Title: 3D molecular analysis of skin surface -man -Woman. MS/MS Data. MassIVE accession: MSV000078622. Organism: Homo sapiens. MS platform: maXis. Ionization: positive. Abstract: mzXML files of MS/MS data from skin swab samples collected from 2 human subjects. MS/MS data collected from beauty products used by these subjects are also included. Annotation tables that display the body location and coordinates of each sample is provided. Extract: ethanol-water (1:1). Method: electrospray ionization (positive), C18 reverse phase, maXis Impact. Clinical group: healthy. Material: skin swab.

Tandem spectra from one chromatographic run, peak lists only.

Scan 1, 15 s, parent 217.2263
  113.0084 (72)
  130.0305 (47)
  131.0695 (62)
  138.0489 (56)
  150.0810 (73)
  152.1308 (66)
  159.0026 (64)
  171.1156 (100)
  172.0591 (58)
  176.0467 (68)
  178.9921 (52)
  182.0533 (47)
  184.1022 (71)
  195.0185 (65)
  199.0193 (53)
  199.1444 (48)
  200.1030 (47)
  201.1120 (60)

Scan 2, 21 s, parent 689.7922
  190.8125 (57)
  219.0237 (90)
  283.1206 (58)
  326.8948 (57)
  332.0659 (62)
  346.1218 (61)
  357.0063 (58)
  414.0450 (55)
  450.1521 (55)
  451.9393 (70)
  511.9544 (61)
  516.9496 (55)
  527.1494 (100)
  539.4623 (65)
  578.1757 (55)
  580.0332 (80)
  599.0209 (58)
  655.6268 (81)

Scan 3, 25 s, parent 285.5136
  102.0491 (69)
  103.0746 (78)
  109.1044 (69)
  126.0286 (100)
  131.0036 (56)
  157.0485 (80)
  173.1584 (75)
  186.0742 (95)
  203.0219 (53)
  208.9377 (59)
  224.0307 (50)
  224.0932 (72)
  243.1613 (55)
  244.0307 (55)
  247.2453 (58)
  268.1074 (72)
  268.1921 (58)
  268.2573 (50)

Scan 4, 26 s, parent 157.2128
  96.9594 (59)
  97.0319 (32)
  110.0710 (68)
  113.0608 (100)
  123.0117 (27)
  126.0398 (92)
  152.0748 (73)

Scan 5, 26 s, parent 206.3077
  114.9726 (42)
  145.9313 (15)
  152.9938 (81)
  161.0956 (73)
  185.1229 (62)
  186.9708 (52)
  187.9623 (94)
  188.1233 (81)
  192.0593 (29)
  200.0676 (100)

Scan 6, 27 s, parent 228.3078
  86.1113 (46)
  112.0772 (46)
  115.0878 (40)
  117.0618 (51)
  128.9504 (100)
  138.1223 (43)
  141.9572 (44)
  149.0552 (38)
  161.9527 (35)
  173.0457 (39)
  185.9846 (38)
  196.9786 (43)
  197.1043 (47)
  201.0001 (54)
  212.2172 (43)
  212.9859 (56)
  219.0177 (46)
  226.0420 (35)

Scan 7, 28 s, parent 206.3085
  93.8986 (21)
  117.9322 (96)
  117.9697 (87)
  130.0875 (85)
  159.0618 (100)
  160.0242 (77)
  167.0095 (47)
  170.1115 (28)
  186.9940 (77)
  187.9541 (68)
  188.1314 (74)

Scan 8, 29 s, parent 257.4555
  131.0036 (72)
  141.0486 (66)
  149.1257 (47)
  158.0849 (50)
  169.0443 (57)
  175.0589 (60)
  199.8764 (53)
  203.0616 (62)
  210.0118 (46)
  211.0596 (63)
  223.0997 (49)
  224.0099 (81)
  237.2262 (90)
  239.1451 (100)
  241.0347 (49)
  242.1479 (69)
  255.0817 (59)
  255.8209 (69)

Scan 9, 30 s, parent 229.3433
  100.9288 (35)
  101.0228 (31)
  111.0455 (36)
  117.9331 (22)
  128.9487 (27)
  138.9982 (29)
  145.9289 (46)
  145.9601 (35)
  163.9412 (51)
  166.0930 (49)
  176.0738 (14)
  185.9874 (40)
  186.9574 (100)
  187.9215 (12)
  191.0296 (44)
  205.9635 (31)
  211.1666 (34)
  215.0889 (35)

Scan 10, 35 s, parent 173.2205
  98.0969 (36)
  99.9737 (15)
  108.8448 (25)
  115.0345 (32)
  116.9736 (24)
  130.0263 (47)
  132.0074 (42)
  137.0605 (42)
  155.1099 (44)
  156.9862 (41)
  158.0048 (100)
  171.0496 (33)

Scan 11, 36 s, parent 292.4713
  80.9878 (17)
  113.0609 (19)
  131.9892 (18)
  132.0669 (14)
  141.1124 (20)
  142.1221 (14)
  142.1423 (18)
  154.8227 (24)
  159.0720 (19)
  160.1335 (100)
  161.1362 (17)
  173.8450 (29)
  214.2684 (15)
  234.9093 (18)
  248.9753 (16)
  254.8673 (17)
  274.2172 (24)
  276.8955 (18)

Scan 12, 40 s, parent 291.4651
  140.1051 (54)
  142.1209 (27)
  154.8350 (42)
  157.0847 (32)
  160.0646 (40)
  160.1318 (100)
  161.1361 (31)
  163.1932 (27)
  190.8289 (27)
  242.0210 (44)
  252.0957 (22)
  264.0252 (30)
  271.1913 (43)
  273.0325 (26)
  273.2127 (41)
  273.2428 (40)
  274.2138 (69)
  289.2119 (29)

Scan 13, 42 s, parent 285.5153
  94.0529 (88)
  95.0802 (87)
  153.8982 (56)
  187.0090 (71)
  190.9883 (73)
  193.9941 (54)
  207.0184 (83)
  239.1482 (65)
  266.0104 (85)
  267.1538 (90)
  268.1497 (44)
  283.1205 (100)
  283.1841 (44)

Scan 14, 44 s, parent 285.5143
  110.1041 (82)
  113.0629 (96)
  113.1327 (81)
  115.0793 (68)
  164.9233 (91)
  176.0632 (65)
  177.1604 (72)
  192.9868 (86)
  196.9172 (100)
  201.1840 (74)
  221.1811 (68)
  225.1039 (93)
  227.0752 (63)
  244.9638 (63)
  265.2516 (74)
  275.8770 (72)
  283.1472 (56)
  283.3112 (67)

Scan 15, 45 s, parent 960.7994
  204.0578 (57)
  383.0907 (73)
  451.7233 (47)
  461.2231 (20)
  518.4203 (100)
  529.7653 (69)
  703.9092 (35)
  743.7598 (69)
  760.0159 (75)
  785.8447 (71)
  857.8315 (84)
  899.3608 (61)
  928.0206 (31)
  935.1920 (37)

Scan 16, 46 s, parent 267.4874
  98.1028 (47)
  127.8958 (35)
  154.0438 (36)
  168.9640 (39)
  177.0094 (100)
  198.9660 (36)
  225.9912 (34)
  226.9672 (30)
  229.9501 (16)
  233.2259 (31)
  251.0133 (28)

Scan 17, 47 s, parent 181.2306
  124.0731 (42)
  137.0978 (84)
  139.9637 (42)
  141.9335 (67)
  141.9567 (100)
  145.9240 (47)
  155.0801 (53)
  163.0178 (37)

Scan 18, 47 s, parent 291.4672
  102.0954 (23)
  114.1083 (20)
  117.0210 (9)
  140.1051 (28)
  142.1210 (19)
  146.0203 (19)
  160.1339 (100)
  161.0579 (5)
  161.1286 (12)
  202.9851 (23)
  203.9414 (5)
  222.2566 (30)
  232.9436 (19)
  253.1931 (21)
  269.7126 (26)
  273.2168 (16)
  274.2205 (24)
  289.2018 (19)

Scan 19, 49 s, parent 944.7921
  208.0474 (57)
  323.1468 (32)
  384.0612 (81)
  396.9241 (63)
  450.3885 (49)
  465.8923 (100)
  475.7343 (10)
  508.9295 (51)
  526.7159 (57)
  646.6869 (51)
  656.7684 (78)
  672.9421 (33)
  734.2743 (100)
  746.8779 (35)
  760.7517 (48)
  763.6957 (54)
  787.2458 (67)
  941.3110 (19)

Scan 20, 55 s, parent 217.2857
  125.0235 (61)
  150.1943 (66)
  151.8886 (100)
  157.0811 (52)
  159.1474 (42)
  174.9906 (30)
  177.0070 (81)
  178.1284 (78)

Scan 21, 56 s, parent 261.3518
  106.9479 (12)
  132.1012 (100)
  148.0757 (59)
  175.0327 (59)
  196.9481 (96)
  204.0324 (82)
  246.1487 (63)
  247.0422 (51)

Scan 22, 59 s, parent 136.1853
  98.9757 (88)
  116.0159 (100)
  116.1081 (81)
  134.1140 (73)

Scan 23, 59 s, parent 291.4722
  91.0520 (56)
  136.9907 (55)
  142.1221 (95)
  146.0466 (16)
  160.0368 (64)
  160.1294 (100)
  161.1344 (38)
  203.0332 (48)
  225.0293 (49)
  230.0950 (6)
  273.2154 (82)
  275.9195 (29)
  276.1112 (48)
  289.1204 (58)
  289.2151 (42)

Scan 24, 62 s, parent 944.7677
  321.9172 (73)
  576.8457 (67)
  591.7241 (67)
  597.6721 (54)
  599.8627 (100)
  732.3606 (12)
  768.5237 (58)
  772.0354 (48)
  775.7102 (31)
  777.4677 (29)
  779.3660 (96)
  792.2484 (77)
  828.2397 (10)
  846.6973 (23)
  857.1377 (73)
  884.2758 (31)
  884.5598 (62)
  895.5786 (10)

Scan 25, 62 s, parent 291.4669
  116.1080 (38)
  124.1060 (33)
  140.1026 (33)
  142.1208 (39)
  160.1330 (67)
  194.1242 (46)
  200.2307 (7)
  208.9404 (21)
  226.9971 (17)
  253.9530 (24)
  271.2336 (40)
  272.1288 (32)
  273.2139 (100)
  275.8830 (27)
  289.2893 (23)

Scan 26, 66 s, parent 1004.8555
  183.0932 (29)
  745.9377 (31)
  748.0964 (28)
  781.1401 (19)
  783.9282 (20)
  784.4464 (15)
  807.6842 (22)
  812.0776 (17)
  840.7582 (16)
  853.8166 (22)
  853.9852 (31)
  857.3722 (19)
  889.6809 (21)
  924.6429 (25)
  943.9933 (100)
  944.1149 (34)
  944.9867 (32)
  946.0047 (33)

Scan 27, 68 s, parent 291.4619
  102.0893 (20)
  114.0955 (39)
  126.0934 (60)
  126.8989 (13)
  136.0818 (36)
  139.0366 (34)
  140.1074 (49)
  143.0497 (33)
  160.1306 (100)
  161.1335 (28)
  169.0494 (41)
  204.9255 (41)
  226.9703 (37)
  237.8700 (11)
  247.9121 (35)
  272.1914 (28)
  273.2123 (36)
  274.2170 (35)

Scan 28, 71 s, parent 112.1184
  110.9786 (83)
  111.0561 (100)
  112.0268 (93)
  112.0752 (81)

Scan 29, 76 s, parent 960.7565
  107.9645 (96)
  116.0396 (64)
  467.9485 (51)
  490.8267 (60)
  555.9624 (62)
  568.1165 (77)
  771.8042 (79)
  779.7557 (64)
  794.5974 (94)
  839.8984 (75)
  843.2458 (62)
  845.9517 (79)
  851.6434 (55)
  858.7645 (100)
  901.0386 (45)
  946.1572 (45)
  956.1213 (60)
  957.9923 (45)

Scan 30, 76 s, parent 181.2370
  95.9727 (11)
  97.9669 (100)
  112.9889 (31)
  116.9285 (31)
  116.9844 (16)
  141.9589 (62)
  142.9617 (24)
  146.9714 (30)
  147.9111 (30)
  165.0895 (33)
  171.1199 (38)

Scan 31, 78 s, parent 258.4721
  101.0568 (43)
  105.9462 (68)
  187.8151 (79)
  196.1057 (60)
  198.0384 (94)
  199.0924 (62)
  200.1408 (85)
  212.9453 (81)
  213.9685 (53)
  215.1049 (74)
  230.9771 (83)
  234.9275 (74)
  238.0051 (100)
  238.1248 (75)
  240.2385 (66)
  254.9942 (68)

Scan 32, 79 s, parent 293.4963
  107.9336 (25)
  116.1125 (33)
  126.9326 (33)
  139.0369 (60)
  142.1240 (100)
  151.1074 (28)
  158.1125 (25)
  159.0419 (35)
  160.1343 (81)
  165.0615 (25)
  177.0096 (27)
  218.0973 (31)
  229.0703 (36)
  246.1268 (26)
  255.2740 (24)
  273.2232 (31)
  275.1041 (25)
  291.0826 (61)

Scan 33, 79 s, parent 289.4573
  132.0463 (45)
  144.1035 (67)
  158.1275 (42)
  227.9516 (32)
  229.0794 (51)
  239.2221 (7)
  273.2225 (100)

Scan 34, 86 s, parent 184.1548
  79.8869 (12)
  97.9664 (72)
  112.9573 (27)
  113.9663 (37)
  115.9925 (31)
  141.8508 (9)
  141.9562 (100)
  144.0008 (36)
  153.8885 (7)
  159.1700 (21)
  159.9641 (31)
  160.9444 (42)
  165.0513 (22)
  165.0845 (36)
  166.9558 (30)

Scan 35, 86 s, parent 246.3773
  97.9918 (100)
  104.9637 (81)
  123.9226 (71)
  130.9969 (78)
  174.0262 (22)
  183.1363 (72)
  198.1281 (17)
  208.1336 (86)
  220.9418 (72)

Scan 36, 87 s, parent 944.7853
  139.0077 (10)
  183.1121 (98)
  299.1688 (21)
  340.0126 (87)
  343.1195 (71)
  387.8840 (12)
  459.7978 (65)
  462.9429 (83)
  550.1801 (100)
  562.1674 (10)
  604.7612 (37)
  656.0042 (69)
  681.8693 (79)
  694.5672 (90)
  706.3826 (48)
  730.9200 (69)
  874.0432 (69)

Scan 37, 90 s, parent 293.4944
  95.0415 (44)
  120.0839 (45)
  123.0433 (42)
  128.0513 (33)
  128.9850 (31)
  132.0738 (31)
  137.0211 (33)
  139.0358 (38)
  140.1099 (35)
  142.1234 (70)
  146.9136 (27)
  160.1315 (100)
  207.0644 (26)
  235.0985 (33)
  245.1635 (57)
  249.9494 (32)
  273.2158 (31)
  277.2068 (28)

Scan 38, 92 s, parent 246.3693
  180.1254 (100)
  189.1236 (83)
  192.1368 (77)
  216.1393 (89)
  222.9395 (55)
  227.1655 (69)
  229.1096 (22)

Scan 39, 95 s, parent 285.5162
  94.0858 (68)
  117.0856 (71)
  193.9913 (65)
  201.1949 (100)
  206.9727 (61)
  223.2424 (71)
  243.2235 (68)
  244.9890 (61)
  245.0730 (68)
  248.2444 (85)
  250.0594 (98)
  254.0581 (81)
  256.9232 (94)
  261.0018 (63)
  265.2583 (66)
  275.0315 (68)
  283.1140 (79)
  283.2613 (61)

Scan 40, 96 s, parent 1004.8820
  302.8964 (18)
  640.3983 (15)
  657.8341 (20)
  681.4115 (23)
  784.8026 (15)
  834.8265 (24)
  871.9321 (15)
  876.1964 (15)
  876.5851 (26)
  898.8781 (19)
  900.2385 (20)
  909.3765 (18)
  913.4426 (17)
  943.9908 (100)
  945.0175 (19)
  946.0091 (21)
  946.1204 (22)
  949.6177 (20)

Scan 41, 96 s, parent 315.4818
  127.8936 (100)
  204.9797 (79)
  208.1161 (36)
  313.2107 (41)

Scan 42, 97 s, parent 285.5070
  103.0807 (83)
  129.9605 (83)
  139.8391 (58)
  141.0911 (72)
  177.1604 (81)
  195.0902 (91)
  198.0020 (72)
  226.9613 (100)
  231.7700 (74)
  249.1101 (74)
  261.0209 (57)
  261.2428 (91)
  265.2549 (94)
  266.2506 (92)
  267.1310 (45)
  269.9445 (62)
  283.1506 (49)
  283.2645 (64)

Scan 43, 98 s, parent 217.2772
  123.0406 (42)
  143.8839 (37)
  144.0787 (100)
  145.0843 (61)
  168.9202 (62)
  171.0862 (75)
  171.9903 (47)
  172.0973 (59)
  173.1088 (37)
  174.9985 (45)
  175.0363 (59)
  176.9514 (55)
  183.1012 (71)
  189.1536 (47)
  194.9459 (41)
  195.9610 (20)
  197.9349 (51)
  200.9298 (37)

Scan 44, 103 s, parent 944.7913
  196.0447 (80)
  301.0644 (100)
  386.8190 (68)
  628.9068 (62)
  665.3826 (96)
  737.3994 (52)
  761.8006 (66)
  792.8887 (50)
  808.0352 (58)
  812.3672 (42)
  845.1773 (62)
  846.0914 (84)
  846.8438 (72)
  870.7409 (56)
  915.1820 (68)
  937.2448 (44)
  939.0423 (46)
  940.9881 (80)

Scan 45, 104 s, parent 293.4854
  76.0508 (62)
  94.0666 (58)
  115.9797 (59)
  123.0429 (58)
  130.1127 (83)
  143.1261 (58)
  160.1319 (80)
  176.9568 (68)
  189.0388 (68)
  210.9819 (72)
  255.2584 (71)
  273.2202 (100)
  274.1154 (54)
  274.2142 (62)
  275.2199 (65)
  291.0860 (54)
  291.1507 (55)
  291.2307 (81)

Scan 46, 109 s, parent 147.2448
  91.0540 (49)
  91.8645 (24)
  104.0078 (36)
  111.1042 (52)
  118.9962 (37)
  120.1077 (40)
  129.1114 (100)
  133.9597 (41)

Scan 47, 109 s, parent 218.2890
  140.9116 (67)
  144.0962 (100)
  188.8786 (12)
  193.9415 (95)
  194.9513 (47)
  195.9553 (98)
  201.0566 (72)
  203.0871 (93)
  206.0806 (100)
  209.0183 (12)

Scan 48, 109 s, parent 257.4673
  112.0183 (12)
  113.1328 (29)
  133.8699 (23)
  146.8894 (60)
  154.9291 (81)
  179.0721 (29)
  200.0648 (100)
  200.0958 (77)
  218.0003 (79)
  223.0491 (75)
  236.9382 (58)
  239.0897 (27)
  239.1468 (85)

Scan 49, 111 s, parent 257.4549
  98.9778 (76)
  147.1187 (51)
  170.9145 (63)
  175.9790 (100)
  195.0793 (51)
  196.0976 (67)
  196.9734 (69)
  197.1912 (69)
  203.9842 (56)
  209.0099 (73)
  211.0425 (60)
  219.0210 (59)
  223.0507 (80)
  237.0794 (77)
  239.2346 (50)
  240.9424 (53)
  255.1502 (63)
  255.2424 (51)

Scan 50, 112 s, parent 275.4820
  117.9699 (75)
  128.8924 (84)
  128.9850 (96)
  131.0447 (78)
  141.1078 (22)
  146.9715 (98)
  160.9520 (90)
  172.9702 (76)
  196.9762 (78)
  202.0864 (73)
  213.9251 (90)
  217.0499 (69)
  232.9712 (100)
  257.2520 (88)

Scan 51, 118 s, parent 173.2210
  113.0587 (65)
  115.0367 (72)
  130.1556 (74)
  132.9600 (69)
  138.1177 (100)
  149.9407 (69)
  150.0113 (57)
  153.0455 (67)
  155.0728 (63)
  158.0023 (22)
  171.0574 (96)

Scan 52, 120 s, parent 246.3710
  139.0381 (63)
  152.0676 (19)
  154.9614 (63)
  161.9732 (100)
  183.1013 (55)
  187.0989 (81)
  188.1017 (50)
  203.0220 (53)
  210.0927 (68)
  213.0326 (52)

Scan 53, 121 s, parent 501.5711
  129.1003 (56)
  183.0960 (59)
  185.0718 (55)
  185.9009 (53)
  203.0449 (56)
  215.0527 (64)
  241.0536 (64)
  249.0316 (53)
  309.0003 (58)
  379.0797 (59)
  381.8115 (59)
  406.0730 (59)
  434.0278 (59)
  445.4753 (58)
  495.0545 (73)
  498.1535 (83)
  499.0375 (100)
  499.1308 (69)

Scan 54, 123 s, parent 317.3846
  102.0934 (34)
  163.0358 (38)
  180.0346 (47)
  194.0580 (41)
  205.0510 (35)
  225.1041 (43)
  226.7428 (32)
  228.0538 (41)
  235.0985 (37)
  238.9054 (38)
  244.8209 (53)
  251.0845 (48)
  263.0919 (100)
  264.2484 (35)
  271.0212 (43)
  280.2326 (39)
  315.1115 (46)
  315.2278 (54)

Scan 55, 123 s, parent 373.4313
  80.0168 (39)
  171.0940 (55)
  183.1228 (92)
  201.0426 (71)
  209.0789 (47)
  275.0745 (100)
  371.2072 (67)

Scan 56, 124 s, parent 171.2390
  78.0730 (56)
  125.0568 (62)
  131.9998 (100)
  169.0511 (59)

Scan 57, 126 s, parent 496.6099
  133.0541 (65)
  144.0820 (72)
  153.0456 (65)
  194.0358 (78)
  194.0552 (100)
  209.0726 (59)
  224.8504 (66)
  227.0934 (60)
  282.1073 (75)
  289.0733 (57)
  312.1168 (56)
  317.1064 (60)
  332.9838 (54)
  375.1078 (59)
  392.1151 (72)
  397.2214 (88)
  407.9028 (60)
  465.9052 (59)

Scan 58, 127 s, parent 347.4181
  110.0354 (25)
  125.0569 (20)
  126.0601 (22)
  127.0380 (25)
  133.0840 (18)
  144.9957 (23)
  153.0530 (23)
  154.0638 (24)
  177.0177 (23)
  183.9098 (25)
  185.0799 (100)
  186.0869 (28)
  193.0175 (18)
  256.0408 (10)
  258.0119 (21)
  263.9770 (19)
  267.0176 (18)
  281.0826 (9)

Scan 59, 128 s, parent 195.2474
  109.0796 (31)
  121.0647 (78)
  131.9366 (45)
  133.0863 (57)
  138.0661 (86)
  139.0710 (62)
  140.0699 (81)
  154.9639 (76)
  159.0269 (69)
  165.9881 (100)
  169.9846 (84)
  179.0722 (57)
  186.1097 (91)
  187.0554 (38)
  192.9732 (88)
  193.0931 (83)
  193.1335 (50)

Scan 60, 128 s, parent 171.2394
  111.0184 (100)
  130.0105 (59)
  131.9275 (63)
  152.9570 (29)
  153.0899 (54)
  166.9480 (40)
  168.7962 (100)
  169.0522 (68)
  169.0942 (79)

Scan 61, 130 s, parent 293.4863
  102.9879 (48)
  113.9915 (43)
  140.1052 (47)
  143.1236 (52)
  160.1362 (100)
  161.1337 (34)
  163.8828 (33)
  224.7610 (52)
  235.0527 (68)
  237.0732 (56)
  239.0253 (57)
  244.9922 (49)
  247.0610 (63)
  273.2160 (54)
  277.9924 (31)
  279.1147 (39)
  287.0374 (30)
  291.2456 (47)

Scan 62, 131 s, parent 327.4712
  110.1043 (35)
  133.0834 (78)
  177.1194 (34)
  183.9989 (32)
  187.1698 (49)
  201.9945 (40)
  233.1048 (45)
  233.1534 (27)
  249.1733 (38)
  266.2607 (28)
  266.9688 (34)
  267.1542 (38)
  267.2698 (31)
  285.2767 (51)
  286.2863 (100)
  287.0139 (29)
  305.0959 (44)
  325.1457 (34)

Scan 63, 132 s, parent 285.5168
  127.1121 (95)
  173.1612 (94)
  193.9916 (66)
  198.0610 (68)
  208.8777 (81)
  223.0940 (60)
  225.1072 (61)
  233.0319 (73)
  240.0446 (56)
  242.0151 (68)
  247.0205 (63)
  260.9891 (64)
  265.1419 (61)
  265.2488 (56)
  269.2263 (100)
  275.0021 (61)
  283.1142 (71)
  283.1574 (58)

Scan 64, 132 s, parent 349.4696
  125.0601 (16)
  126.0623 (11)
  139.0124 (13)
  139.0407 (12)
  153.0544 (25)
  154.0627 (19)
  166.9790 (10)
  170.0564 (11)
  177.0045 (11)
  185.0800 (100)
  186.0863 (19)
  212.0148 (11)
  268.0654 (10)
  271.0934 (10)
  290.0587 (12)
  291.1609 (13)
  305.0858 (11)
  347.1337 (10)

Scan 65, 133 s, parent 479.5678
  133.0817 (47)
  139.0359 (45)
  176.9621 (43)
  185.0742 (51)
  193.0424 (44)
  209.0837 (90)
  221.0798 (48)
  222.2746 (53)
  227.0921 (40)
  228.0930 (40)
  251.0890 (100)
  259.0771 (42)
  268.0068 (46)
  281.1026 (42)
  309.0632 (53)
  317.1172 (48)
  323.0648 (47)
  432.1812 (52)

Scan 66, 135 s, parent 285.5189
  82.9292 (92)
  97.1006 (86)
  127.1120 (100)
  139.0381 (60)
  146.9377 (84)
  158.1976 (78)
  163.1450 (84)
  181.0477 (64)
  199.0196 (60)
  201.1908 (72)
  222.1588 (88)
  226.9761 (74)
  227.1354 (86)
  228.1619 (88)
  249.0695 (80)
  267.2711 (88)
  283.1073 (66)
  283.1370 (70)

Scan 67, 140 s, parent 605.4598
  181.1200 (77)
  216.1509 (63)
  287.1520 (78)
  301.1299 (100)
  317.9254 (86)
  359.0807 (77)
  422.7004 (75)
  430.4911 (77)
  456.1023 (63)
  474.1217 (63)
  486.2365 (63)
  498.6950 (64)
  508.7413 (71)
  535.6019 (82)
  536.8919 (73)
  548.2545 (85)
  551.4827 (75)
  576.1638 (71)

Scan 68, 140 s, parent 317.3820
  85.9454 (29)
  103.0707 (28)
  142.9309 (30)
  152.0431 (38)
  167.0715 (31)
  177.0547 (31)
  197.0805 (33)
  202.9909 (32)
  209.0797 (100)
  219.1122 (41)
  227.0910 (60)
  251.0893 (36)
  271.0605 (29)
  272.0801 (37)
  281.1000 (84)
  282.1110 (29)
  282.1475 (34)
  315.1999 (40)

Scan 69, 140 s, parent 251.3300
  134.9102 (98)
  147.0800 (69)
  173.0931 (100)
  185.1258 (71)
  193.0561 (90)
  195.1265 (50)
  201.0483 (88)
  203.0646 (90)
  207.0100 (58)
  208.0934 (58)
  220.2415 (38)
  224.9102 (83)
  235.1290 (44)
  249.0821 (69)

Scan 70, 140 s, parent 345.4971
  139.0452 (31)
  141.0960 (31)
  143.0808 (34)
  153.0519 (56)
  154.0536 (37)
  154.0744 (33)
  155.0308 (27)
  169.0936 (40)
  177.0865 (31)
  185.0816 (47)
  186.0810 (32)
  214.1229 (29)
  215.1038 (30)
  239.0869 (28)
  293.1160 (28)
  327.1999 (100)
  328.1972 (30)
  328.2178 (34)

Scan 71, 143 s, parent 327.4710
  110.9701 (42)
  120.0817 (39)
  132.0760 (55)
  133.0862 (56)
  137.1282 (42)
  169.1323 (41)
  181.0530 (47)
  187.8643 (34)
  189.0250 (39)
  197.0598 (32)
  224.2304 (41)
  254.7276 (34)
  266.2054 (40)
  272.8813 (34)
  273.0884 (44)
  285.2726 (100)
  297.0836 (39)
  311.2633 (35)

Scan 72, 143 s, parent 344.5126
  101.1128 (27)
  133.0862 (32)
  134.0862 (28)
  135.0049 (26)
  165.0699 (27)
  177.1102 (25)
  185.1583 (29)
  208.1163 (29)
  221.1360 (57)
  244.9921 (30)
  248.9910 (27)
  267.1312 (40)
  277.1141 (27)
  283.1776 (33)
  293.1190 (30)
  313.9894 (26)
  327.1935 (100)
  329.2046 (49)

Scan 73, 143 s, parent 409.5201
  119.0484 (60)
  131.0538 (87)
  184.0662 (100)
  213.9541 (63)
  233.0621 (50)
  238.9453 (79)
  260.0481 (88)
  261.1658 (44)
  269.0270 (98)
  281.1358 (75)
  307.1075 (88)
  321.0581 (48)
  342.2466 (75)
  360.8999 (85)
  368.2807 (56)
  381.0185 (73)
  396.3100 (33)
  407.2361 (35)

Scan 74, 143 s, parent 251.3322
  118.9507 (69)
  122.0803 (71)
  171.9459 (17)
  174.0314 (17)
  176.9858 (63)
  188.9840 (85)
  191.0957 (88)
  193.1169 (71)
  199.1768 (77)
  208.0187 (94)
  211.9741 (58)
  215.1167 (44)
  218.0650 (100)
  221.9720 (73)
  249.1480 (75)
